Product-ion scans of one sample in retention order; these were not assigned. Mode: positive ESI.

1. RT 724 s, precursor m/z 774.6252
1) [116.074, 107]
2) [135.083, 65]
3) [162.105, 100]
4) [195.006, 172]
5) [221.080, 63]
6) [231.149, 79]
7) [335.154, 37]
8) [381.012, 54]
9) [493.283, 55]
10) [494.396, 84]
11) [509.296, 70]
12) [523.046, 90]
13) [591.889, 56]
14) [599.524, 44]
15) [628.457, 41]
16) [649.060, 56]
17) [656.979, 66]
18) [675.475, 71]
19) [684.510, 50]
20) [686.521, 50]
21) [691.978, 65]
22) [698.561, 80]
23) [754.727, 52]
24) [770.635, 39]
25) [771.760, 48]
26) [772.356, 48]
27) [772.601, 310]
28) [774.629, 1000]

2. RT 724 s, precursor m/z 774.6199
1) [191.144, 61]
2) [195.007, 103]
3) [226.952, 48]
4) [299.074, 44]
5) [394.277, 32]
6) [429.093, 38]
7) [463.328, 34]
8) [474.484, 28]
9) [494.383, 25]
10) [517.286, 41]
11) [599.466, 42]
12) [607.014, 37]
13) [615.478, 45]
14) [670.594, 39]
15) [679.059, 34]
16) [685.550, 36]
17) [686.538, 41]
18) [689.458, 42]
19) [690.447, 36]
20) [703.630, 60]
21) [719.455, 33]
22) [720.477, 27]
23) [754.729, 58]
24) [771.519, 50]
25) [772.599, 158]
26) [772.670, 31]
27) [772.753, 26]
28) [774.629, 1000]

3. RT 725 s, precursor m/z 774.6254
1) [157.124, 110]
2) [194.996, 98]
3) [240.043, 90]
4) [273.987, 104]
5) [290.188, 75]
6) [335.239, 97]
7) [337.168, 67]
8) [350.341, 71]
9) [353.260, 48]
10) [379.225, 71]
11) [433.291, 67]
12) [434.329, 83]
13) [467.225, 66]
14) [497.294, 65]
15) [558.236, 82]
16) [572.073, 61]
17) [728.414, 66]
18) [739.057, 90]
19) [741.978, 69]
20) [742.442, 69]
21) [758.565, 91]
22) [770.914, 78]
23) [771.671, 59]
24) [771.754, 55]
25) [772.479, 67]
26) [772.605, 90]
27) [772.739, 51]
28) [774.617, 1000]

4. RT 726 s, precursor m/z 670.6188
1) [120.956, 126]
2) [239.235, 78]
3) [270.282, 132]
4) [271.264, 104]
5) [291.177, 130]
6) [300.283, 85]
7) [303.168, 126]
8) [386.331, 256]
9) [387.343, 111]
10) [444.038, 126]
11) [458.119, 100]
12) [485.353, 78]
13) [502.919, 76]
14) [511.395, 163]
15) [574.483, 85]
16) [575.520, 102]
17) [587.490, 93]
18) [622.023, 126]
19) [626.955, 93]
20) [630.058, 213]
21) [667.643, 98]
22) [668.587, 87]
23) [668.647, 236]
24) [670.620, 1000]

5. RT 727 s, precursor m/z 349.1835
1) [201.162, 52]
2) [212.096, 63]
3) [221.996, 58]
4) [225.144, 42]
5) [248.005, 46]
6) [347.164, 122]
7) [347.321, 32]
8) [349.184, 1000]

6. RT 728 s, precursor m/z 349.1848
1) [192.067, 110]
2) [237.109, 38]
3) [254.142, 74]
4) [333.113, 48]
5) [347.199, 42]
6) [349.184, 1000]

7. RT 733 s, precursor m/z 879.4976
1) [146.986, 47]
2) [286.992, 1000]
3) [287.999, 60]
4) [304.998, 101]
5) [717.448, 41]
6) [809.586, 49]
7) [879.492, 595]

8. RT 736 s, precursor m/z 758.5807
1) [184.075, 1000]
2) [185.077, 83]
3) [226.955, 46]
4) [236.148, 50]
5) [239.239, 43]
6) [480.374, 42]
7) [498.377, 215]
8) [575.506, 151]
9) [577.516, 219]
10) [671.519, 284]
11) [672.525, 135]
12) [673.536, 53]
13) [684.549, 60]
14) [758.586, 149]

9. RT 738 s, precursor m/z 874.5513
1) [146.986, 262]
2) [184.077, 121]
3) [226.957, 163]
4) [265.254, 154]
5) [286.994, 464]
6) [459.243, 141]
7) [508.787, 123]
8) [542.183, 123]
9) [550.481, 118]
10) [599.499, 137]
11) [601.525, 357]
12) [603.528, 196]
13) [610.648, 127]
14) [623.496, 401]
15) [625.510, 141]
16) [626.514, 179]
17) [639.359, 120]
18) [667.371, 120]
19) [747.495, 185]
20) [748.511, 151]
21) [748.569, 120]
22) [750.507, 124]
23) [752.222, 127]
24) [763.451, 127]
25) [806.568, 1000]
26) [807.560, 395]
27) [808.582, 154]
28) [822.484, 137]

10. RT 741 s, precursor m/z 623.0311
1) [269.940, 113]
2) [289.947, 80]
3) [331.957, 200]
4) [333.948, 69]
5) [351.965, 85]
6) [352.948, 61]
7) [353.958, 72]
8) [373.966, 58]
9) [391.976, 44]
10) [393.975, 147]
11) [395.961, 52]
12) [413.980, 164]
13) [415.971, 205]
14) [416.956, 42]
15) [455.994, 209]
16) [457.982, 52]
17) [475.997, 197]
18) [477.991, 360]
19) [478.997, 69]
20) [493.998, 45]
21) [540.007, 1000]
22) [541.007, 114]
23) [558.016, 305]
24) [559.017, 58]
25) [623.030, 981]

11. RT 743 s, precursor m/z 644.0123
1) [140.955, 133]
2) [141.018, 104]
3) [214.139, 125]
4) [226.962, 123]
5) [229.002, 222]
6) [310.887, 66]
7) [332.994, 78]
8) [367.793, 51]
9) [369.739, 216]
10) [371.250, 169]
11) [374.255, 129]
12) [433.073, 91]
13) [454.716, 93]
14) [456.767, 121]
15) [481.690, 169]
16) [483.807, 116]
17) [497.171, 121]
18) [510.990, 80]
19) [523.340, 125]
20) [530.691, 133]
21) [550.676, 74]
22) [563.017, 110]
23) [576.074, 165]
24) [582.870, 110]
25) [593.305, 133]
26) [644.010, 1000]

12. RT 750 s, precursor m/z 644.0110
1) [115.958, 91]
2) [154.987, 119]
3) [161.124, 82]
4) [174.002, 131]
5) [176.916, 79]
6) [203.144, 113]
7) [208.219, 105]
8) [214.916, 151]
9) [228.906, 117]
10) [228.931, 83]
11) [230.889, 70]
12) [336.855, 83]
13) [339.014, 88]
14) [366.292, 160]
15) [389.344, 106]
16) [412.941, 79]
17) [475.136, 74]
18) [476.886, 87]
19) [477.833, 130]
20) [484.209, 128]
21) [507.913, 79]
22) [509.697, 91]
23) [539.793, 70]
24) [563.012, 106]
25) [588.284, 88]
26) [622.014, 137]
27) [628.112, 86]
28) [644.004, 1000]

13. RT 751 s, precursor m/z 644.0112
1) [156.888, 64]
2) [188.921, 65]
3) [189.952, 62]
4) [190.876, 65]
5) [214.914, 54]
6) [220.907, 52]
7) [230.884, 51]
8) [232.892, 64]
9) [246.864, 70]
10) [248.902, 119]
11) [271.118, 59]
12) [311.011, 57]
13) [336.794, 49]
14) [352.819, 57]
15) [354.815, 60]
16) [380.857, 81]
17) [381.813, 63]
18) [397.951, 89]
19) [411.763, 70]
20) [437.670, 57]
21) [437.721, 68]
22) [508.584, 74]
23) [514.687, 50]
24) [540.022, 52]
25) [543.192, 73]
26) [555.344, 51]
27) [562.865, 65]
28) [644.012, 1000]

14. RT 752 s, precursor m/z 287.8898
1) [128.872, 100]
2) [144.072, 92]
3) [156.868, 170]
4) [166.912, 90]
5) [171.870, 120]
6) [172.862, 1000]
7) [173.863, 198]
8) [188.874, 246]
9) [190.872, 546]
10) [198.901, 89]
11) [200.869, 430]
12) [201.868, 206]
13) [201.960, 97]
14) [202.897, 232]
15) [204.866, 101]
16) [206.904, 100]
17) [208.893, 84]
18) [215.906, 108]
19) [219.871, 100]
20) [222.914, 110]
21) [224.907, 161]
22) [226.899, 607]
23) [227.136, 78]
24) [229.889, 81]
25) [246.870, 304]
26) [247.913, 106]
27) [264.873, 104]
28) [282.891, 77]

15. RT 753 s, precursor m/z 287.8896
1) [143.858, 292]
2) [156.869, 189]
3) [156.892, 124]
4) [172.863, 1000]
5) [174.878, 120]
6) [174.903, 141]
7) [176.892, 96]
8) [180.889, 121]
9) [187.120, 103]
10) [187.936, 91]
11) [188.878, 102]
12) [190.873, 883]
13) [197.896, 127]
14) [200.866, 235]
15) [201.869, 299]
16) [202.874, 148]
17) [208.885, 368]
18) [215.905, 121]
19) [218.870, 149]
20) [220.907, 177]
21) [221.876, 91]
22) [226.897, 982]
23) [227.894, 91]
24) [230.892, 117]
25) [236.004, 99]
26) [237.887, 119]
27) [246.857, 205]
28) [248.908, 91]

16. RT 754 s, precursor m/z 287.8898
1) [109.069, 131]
2) [129.942, 87]
3) [146.889, 102]
4) [156.866, 93]
5) [170.860, 84]
6) [170.881, 94]
7) [172.862, 860]
8) [174.860, 124]
9) [177.864, 95]
10) [178.878, 85]
11) [179.878, 138]
12) [180.888, 127]
13) [186.900, 172]
14) [190.869, 469]
15) [192.912, 89]
16) [200.868, 409]
17) [201.870, 216]
18) [201.914, 107]
19) [202.875, 223]
20) [204.848, 109]
21) [208.885, 409]
22) [214.898, 82]
23) [216.882, 82]
24) [218.869, 195]
25) [219.879, 83]
26) [224.895, 185]
27) [226.895, 1000]
28) [246.860, 131]

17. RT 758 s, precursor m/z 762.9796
1) [290.936, 70]
2) [377.071, 67]
3) [416.883, 71]
4) [478.000, 71]
5) [540.006, 201]
6) [541.011, 144]
7) [564.032, 110]
8) [575.518, 70]
9) [578.506, 67]
10) [580.659, 77]
11) [591.304, 71]
12) [602.020, 251]
13) [603.036, 69]
14) [675.952, 77]
15) [677.963, 1000]
16) [678.037, 105]
17) [678.968, 133]
18) [693.952, 76]
19) [694.978, 84]
20) [695.977, 378]
21) [696.980, 168]
22) [705.972, 77]
23) [718.993, 74]
24) [721.949, 506]
25) [723.997, 86]
26) [732.073, 82]
27) [739.968, 380]
28) [760.599, 89]

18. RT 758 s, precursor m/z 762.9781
1) [111.119, 131]
2) [217.913, 96]
3) [230.882, 158]
4) [246.886, 108]
5) [254.998, 129]
6) [256.004, 100]
7) [264.866, 109]
8) [329.951, 123]
9) [377.869, 94]
10) [436.791, 105]
11) [540.009, 143]
12) [577.508, 141]
13) [578.563, 104]
14) [602.019, 686]
15) [603.022, 206]
16) [622.029, 170]
17) [635.609, 95]
18) [655.937, 105]
19) [675.965, 122]
20) [677.964, 1000]
21) [678.262, 100]
22) [678.962, 183]
23) [695.976, 841]
24) [696.988, 260]
25) [701.954, 99]
26) [721.950, 807]
27) [722.957, 185]
28) [739.965, 321]

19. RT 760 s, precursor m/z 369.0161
1) [107.049, 792]
2) [210.917, 800]
3) [223.871, 800]
4) [252.945, 736]
5) [261.830, 832]
6) [268.926, 760]
7) [270.111, 752]
8) [271.852, 576]
9) [279.807, 608]
10) [290.002, 584]
11) [300.992, 728]
12) [301.888, 976]
13) [305.836, 560]
14) [310.981, 696]
15) [313.947, 640]
16) [319.996, 592]
17) [322.784, 640]
18) [329.998, 712]
19) [337.995, 1000]
20) [341.235, 936]
21) [366.377, 592]

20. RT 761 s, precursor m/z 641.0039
1) [123.119, 200]
2) [158.910, 171]
3) [159.969, 207]
4) [229.028, 154]
5) [230.892, 113]
6) [245.104, 175]
7) [343.112, 117]
8) [384.800, 145]
9) [392.718, 157]
10) [393.965, 113]
11) [413.830, 313]
12) [416.356, 157]
13) [416.965, 117]
14) [425.746, 134]
15) [466.245, 115]
16) [479.980, 166]
17) [502.940, 120]
18) [514.888, 115]
19) [533.102, 191]
20) [535.925, 122]
21) [540.043, 173]
22) [543.646, 131]
23) [560.579, 122]
24) [575.109, 113]
25) [578.931, 117]
26) [602.023, 1000]
27) [615.832, 152]
28) [622.023, 293]

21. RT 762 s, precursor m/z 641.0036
1) [151.982, 300]
2) [188.017, 392]
3) [214.924, 408]
4) [216.062, 258]
5) [282.893, 350]
6) [298.984, 262]
7) [301.040, 325]
8) [319.801, 225]
9) [329.014, 508]
10) [348.831, 238]
11) [348.883, 312]
12) [441.729, 325]
13) [444.246, 304]
14) [448.403, 288]
15) [476.272, 254]
16) [494.659, 242]
17) [500.728, 300]
18) [506.714, 292]
19) [510.110, 279]
20) [518.009, 246]
21) [542.721, 225]
22) [555.126, 300]
23) [558.595, 275]
24) [573.032, 258]
25) [602.026, 1000]
26) [611.748, 279]
27) [622.017, 300]
28) [637.984, 433]

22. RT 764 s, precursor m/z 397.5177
1) [113.960, 186]
2) [115.959, 1000]
3) [125.993, 95]
4) [131.974, 154]
5) [133.970, 556]
6) [143.990, 86]
7) [168.002, 155]
8) [175.976, 92]
9) [177.977, 163]
10) [277.971, 117]
11) [286.975, 230]
12) [287.969, 92]
13) [289.939, 148]
14) [295.979, 287]
15) [298.952, 108]
16) [307.978, 266]
17) [308.976, 129]
18) [311.950, 128]
19) [315.991, 138]
20) [318.982, 108]
21) [327.989, 276]
22) [328.984, 224]
23) [331.957, 139]
24) [337.996, 107]
25) [339.987, 113]
26) [345.363, 106]
27) [383.761, 86]
28) [393.966, 88]

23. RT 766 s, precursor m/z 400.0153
1) [113.965, 210]
2) [115.960, 1000]
3) [116.015, 85]
4) [117.969, 109]
5) [131.974, 181]
6) [133.970, 621]
7) [158.974, 87]
8) [162.841, 83]
9) [209.960, 91]
10) [227.933, 77]
11) [229.921, 215]
12) [247.930, 217]
13) [277.972, 145]
14) [298.970, 191]
15) [309.948, 86]
16) [311.952, 135]
17) [316.982, 105]
18) [317.987, 100]
19) [329.953, 123]
20) [331.951, 81]
21) [337.986, 88]
22) [339.992, 78]
23) [353.957, 127]
24) [373.964, 232]
25) [375.964, 169]
26) [393.973, 193]
27) [395.968, 129]
28) [397.959, 155]

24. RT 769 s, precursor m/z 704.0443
1) [256.926, 103]
2) [277.957, 123]
3) [305.890, 64]
4) [325.827, 57]
5) [338.834, 75]
6) [450.763, 57]
7) [455.995, 78]
8) [477.998, 70]
9) [526.148, 99]
10) [558.782, 135]
11) [602.033, 192]
12) [607.371, 89]
13) [622.018, 130]
14) [644.009, 1000]
15) [645.009, 131]
16) [646.017, 61]
17) [654.593, 91]
18) [665.079, 84]
19) [672.651, 61]
20) [679.996, 50]
21) [680.226, 45]
22) [682.970, 102]
23) [685.999, 61]

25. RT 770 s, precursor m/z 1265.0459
1) [256.924, 49]
2) [488.047, 46]
3) [620.612, 50]
4) [622.040, 139]
5) [623.039, 78]
6) [624.014, 45]
7) [629.279, 47]
8) [644.011, 1000]
9) [645.017, 146]
10) [785.853, 43]
11) [794.564, 54]
12) [845.703, 49]
13) [923.849, 53]

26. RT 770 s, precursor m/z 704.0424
1) [214.921, 116]
2) [250.943, 123]
3) [303.998, 72]
4) [363.008, 98]
5) [457.704, 66]
6) [466.764, 66]
7) [472.902, 66]
8) [475.288, 52]
9) [510.714, 56]
10) [518.730, 97]
11) [528.614, 107]
12) [537.590, 47]
13) [540.790, 93]
14) [577.885, 71]
15) [592.634, 68]
16) [602.014, 171]
17) [622.018, 77]
18) [628.050, 93]
19) [635.724, 50]
20) [639.994, 57]
21) [644.005, 1000]
22) [644.088, 71]
23) [645.016, 107]
24) [646.024, 51]
25) [649.987, 105]
26) [666.589, 64]
27) [679.984, 68]
28) [687.983, 101]

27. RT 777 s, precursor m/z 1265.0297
1) [535.957, 41]
2) [572.687, 115]
3) [605.646, 98]
4) [622.031, 200]
5) [622.720, 86]
6) [644.020, 1000]
7) [644.948, 105]
8) [645.008, 260]
9) [663.511, 50]
10) [673.571, 101]
11) [686.035, 81]
12) [721.957, 72]
13) [722.968, 44]
14) [729.926, 99]
15) [731.948, 73]
16) [737.993, 101]
17) [904.015, 142]
18) [1005.817, 92]
19) [1056.458, 99]
20) [1069.352, 60]
21) [1133.231, 55]
22) [1174.187, 43]

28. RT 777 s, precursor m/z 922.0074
1) [252.851, 93]
2) [278.816, 121]
3) [301.143, 436]
4) [315.869, 88]
5) [366.837, 219]
6) [423.724, 105]
7) [445.118, 60]
8) [467.745, 90]
9) [518.713, 100]
10) [546.627, 59]
11) [548.623, 78]
12) [600.704, 114]
13) [642.777, 121]
14) [667.914, 90]
15) [691.913, 55]
16) [705.959, 81]
17) [711.923, 93]
18) [714.953, 79]
19) [723.577, 98]
20) [739.790, 112]
21) [767.567, 71]
22) [776.123, 86]
23) [802.466, 76]
24) [832.846, 57]
25) [834.435, 79]
26) [875.867, 95]
27) [908.435, 91]
28) [922.008, 1000]

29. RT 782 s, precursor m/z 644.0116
1) [227.931, 184]
2) [246.863, 80]
3) [329.996, 116]
4) [333.347, 98]
5) [353.951, 80]
6) [363.756, 93]
7) [370.962, 140]
8) [371.987, 175]
9) [392.979, 104]
10) [393.977, 120]
11) [415.970, 116]
12) [423.395, 102]
13) [424.886, 162]
14) [434.735, 76]
15) [434.978, 104]
16) [450.809, 155]
17) [455.859, 142]
18) [517.991, 249]
19) [519.019, 89]
20) [520.501, 116]
21) [538.830, 113]
22) [542.002, 127]
23) [602.024, 656]
24) [602.075, 173]
25) [622.019, 209]
26) [639.999, 147]
27) [641.016, 204]
28) [644.010, 1000]

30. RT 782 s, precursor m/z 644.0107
1) [326.826, 58]
2) [378.999, 76]
3) [388.226, 74]
4) [455.986, 81]
5) [456.978, 159]
6) [478.977, 121]
7) [511.688, 52]
8) [514.906, 48]
9) [525.681, 69]
10) [536.733, 80]
11) [542.013, 69]
12) [558.014, 82]
13) [562.014, 98]
14) [582.613, 45]
15) [595.976, 137]
16) [602.023, 458]
17) [603.047, 100]
18) [616.771, 89]
19) [622.021, 74]
20) [623.987, 56]
21) [637.975, 77]
22) [637.999, 92]
23) [639.972, 70]
24) [640.181, 84]
25) [644.012, 1000]

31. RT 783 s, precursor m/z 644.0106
1) [230.893, 57]
2) [248.983, 87]
3) [270.973, 107]
4) [402.833, 41]
5) [457.981, 42]
6) [460.714, 70]
7) [473.737, 77]
8) [517.997, 66]
9) [522.001, 61]
10) [532.246, 37]
11) [538.021, 71]
12) [540.002, 65]
13) [540.034, 79]
14) [558.012, 56]
15) [564.026, 110]
16) [581.054, 85]
17) [582.017, 69]
18) [601.940, 42]
19) [602.024, 363]
20) [603.066, 100]
21) [606.871, 51]
22) [617.954, 95]
23) [619.790, 64]
24) [622.027, 156]
25) [637.962, 56]
26) [639.974, 65]
27) [644.009, 1000]

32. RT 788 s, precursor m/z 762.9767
1) [140.035, 115]
2) [144.989, 146]
3) [331.947, 118]
4) [333.974, 157]
5) [435.954, 117]
6) [455.976, 136]
7) [456.003, 105]
8) [498.023, 113]
9) [519.983, 131]
10) [540.008, 264]
11) [582.001, 162]
12) [601.990, 152]
13) [602.035, 147]
14) [617.944, 196]
15) [622.035, 250]
16) [673.955, 175]
17) [675.954, 348]
18) [677.961, 1000]
19) [678.965, 141]
20) [693.968, 138]
21) [695.979, 442]
22) [696.961, 194]
23) [697.957, 160]
24) [721.958, 958]
25) [722.945, 117]
26) [723.964, 219]
27) [737.964, 141]
28) [739.985, 165]

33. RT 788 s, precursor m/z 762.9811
1) [457.994, 129]
2) [485.897, 125]
3) [490.871, 114]
4) [519.999, 172]
5) [525.767, 135]
6) [539.963, 136]
7) [539.998, 221]
8) [547.935, 120]
9) [582.064, 127]
10) [583.016, 149]
11) [602.017, 432]
12) [612.911, 135]
13) [623.013, 103]
14) [655.884, 127]
15) [673.913, 148]
16) [675.986, 124]
17) [676.971, 151]
18) [677.960, 1000]
19) [678.977, 210]
20) [693.934, 161]
21) [695.983, 640]
22) [705.969, 146]
23) [721.952, 926]
24) [722.949, 282]
25) [723.945, 177]
26) [739.965, 472]
27) [741.015, 120]
28) [746.875, 124]

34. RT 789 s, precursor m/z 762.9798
1) [185.818, 96]
2) [226.917, 126]
3) [234.937, 105]
4) [331.945, 90]
5) [353.963, 107]
6) [394.957, 124]
7) [419.992, 91]
8) [455.962, 111]
9) [518.014, 100]
10) [519.994, 125]
11) [540.014, 197]
12) [598.986, 86]
13) [602.025, 457]
14) [603.032, 94]
15) [622.025, 194]
16) [623.009, 98]
17) [629.929, 98]
18) [656.806, 161]
19) [677.965, 1000]
20) [678.165, 114]
21) [679.925, 100]
22) [679.977, 190]
23) [695.976, 396]
24) [696.969, 90]
25) [721.949, 684]
26) [722.960, 147]
27) [739.957, 324]
28) [760.535, 104]

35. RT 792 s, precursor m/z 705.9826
1) [173.191, 69]
2) [337.914, 118]
3) [360.020, 156]
4) [370.988, 165]
5) [373.146, 110]
6) [513.759, 76]
7) [515.709, 96]
8) [520.642, 137]
9) [521.962, 69]
10) [522.741, 57]
11) [553.953, 86]
12) [573.950, 93]
13) [581.983, 88]
14) [582.019, 68]
15) [585.682, 141]
16) [587.000, 57]
17) [590.859, 57]
18) [602.031, 632]
19) [605.015, 120]
20) [613.509, 52]
21) [620.196, 61]
22) [644.008, 1000]
23) [645.019, 104]
24) [645.988, 55]
25) [658.999, 83]
26) [689.508, 80]
27) [703.977, 93]
28) [705.982, 366]

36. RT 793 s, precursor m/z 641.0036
1) [300.978, 144]
2) [377.800, 133]
3) [385.827, 151]
4) [432.760, 141]
5) [436.835, 141]
6) [451.783, 230]
7) [456.009, 259]
8) [477.985, 94]
9) [488.928, 170]
10) [506.807, 133]
11) [527.940, 73]
12) [555.002, 91]
13) [582.019, 159]
14) [602.019, 1000]
15) [603.013, 138]
16) [619.945, 115]
17) [622.026, 159]

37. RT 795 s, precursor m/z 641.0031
1) [299.986, 151]
2) [331.120, 61]
3) [417.973, 60]
4) [517.995, 49]
5) [539.990, 59]
6) [541.994, 64]
7) [566.673, 51]
8) [582.020, 97]
9) [583.060, 64]
10) [594.040, 51]
11) [602.018, 1000]
12) [602.114, 115]
13) [603.032, 114]
14) [625.720, 60]

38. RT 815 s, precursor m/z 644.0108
1) [255.022, 93]
2) [258.817, 63]
3) [258.837, 63]
4) [303.994, 52]
5) [331.958, 82]
6) [355.949, 77]
7) [410.827, 101]
8) [417.012, 72]
9) [469.787, 75]
10) [482.866, 62]
11) [538.014, 63]
12) [540.005, 69]
13) [542.035, 45]
14) [556.993, 76]
15) [565.375, 76]
16) [600.121, 66]
17) [601.965, 89]
18) [602.022, 451]
19) [603.015, 80]
20) [603.068, 104]
21) [604.038, 154]
22) [620.974, 52]
23) [622.004, 65]
24) [622.196, 121]
25) [637.967, 70]
26) [639.980, 154]
27) [640.973, 85]
28) [644.015, 1000]

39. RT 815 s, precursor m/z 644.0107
1) [161.018, 95]
2) [267.941, 69]
3) [289.064, 109]
4) [301.009, 115]
5) [343.194, 106]
6) [359.246, 70]
7) [445.044, 149]
8) [445.762, 77]
9) [453.987, 95]
10) [479.142, 100]
11) [479.983, 57]
12) [491.079, 130]
13) [493.319, 161]
14) [518.011, 112]
15) [538.024, 100]
16) [541.007, 92]
17) [542.007, 67]
18) [583.002, 93]
19) [600.665, 90]
20) [601.917, 55]
21) [602.012, 395]
22) [603.033, 77]
23) [604.038, 81]
24) [617.944, 106]
25) [637.969, 156]
26) [641.694, 63]
27) [644.012, 1000]

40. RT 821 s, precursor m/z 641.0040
1) [357.041, 100]
2) [359.258, 154]
3) [454.796, 65]
4) [455.963, 98]
5) [459.866, 95]
6) [461.873, 134]
7) [483.793, 134]
8) [502.735, 93]
9) [518.000, 122]
10) [525.946, 70]
11) [540.002, 95]
12) [562.030, 115]
13) [582.021, 202]
14) [599.986, 80]
15) [601.883, 61]
16) [602.022, 1000]
17) [602.082, 154]
18) [602.959, 65]
19) [603.025, 215]
20) [603.307, 56]
21) [622.050, 135]
22) [623.032, 237]
23) [641.003, 102]

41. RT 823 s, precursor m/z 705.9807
1) [227.930, 74]
2) [252.935, 129]
3) [330.995, 94]
4) [389.936, 76]
5) [393.969, 110]
6) [416.954, 110]
7) [458.967, 67]
8) [510.130, 85]
9) [582.034, 182]
10) [588.756, 78]
11) [591.784, 88]
12) [602.029, 426]
13) [603.022, 78]
14) [619.940, 85]
15) [622.031, 99]
16) [623.035, 104]
17) [625.031, 49]
18) [639.051, 65]
19) [639.971, 76]
20) [643.960, 120]
21) [644.012, 765]
22) [644.999, 113]
23) [655.988, 88]
24) [669.005, 81]
25) [677.947, 101]
26) [705.987, 1000]

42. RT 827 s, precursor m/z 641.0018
1) [289.137, 41]
2) [301.071, 60]
3) [354.870, 68]
4) [375.197, 55]
5) [376.943, 79]
6) [397.895, 105]
7) [455.987, 51]
8) [498.004, 69]
9) [520.001, 94]
10) [539.009, 44]
11) [540.010, 107]
12) [582.029, 174]
13) [597.972, 64]
14) [602.024, 1000]
15) [603.014, 124]
16) [604.027, 81]
17) [617.944, 51]

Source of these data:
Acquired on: maXis
Study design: Fungus garden extracts from Trachymyrmex septentrionalis ant colonies were profiled by LC-MS/MS to test an ion identity networking workflow. The design is observational across colonies, with methanol blanks and a standard mix.
Sample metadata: method: reverse phase C18, ESI positive, maXis Q-TOF; run type: blank
Study: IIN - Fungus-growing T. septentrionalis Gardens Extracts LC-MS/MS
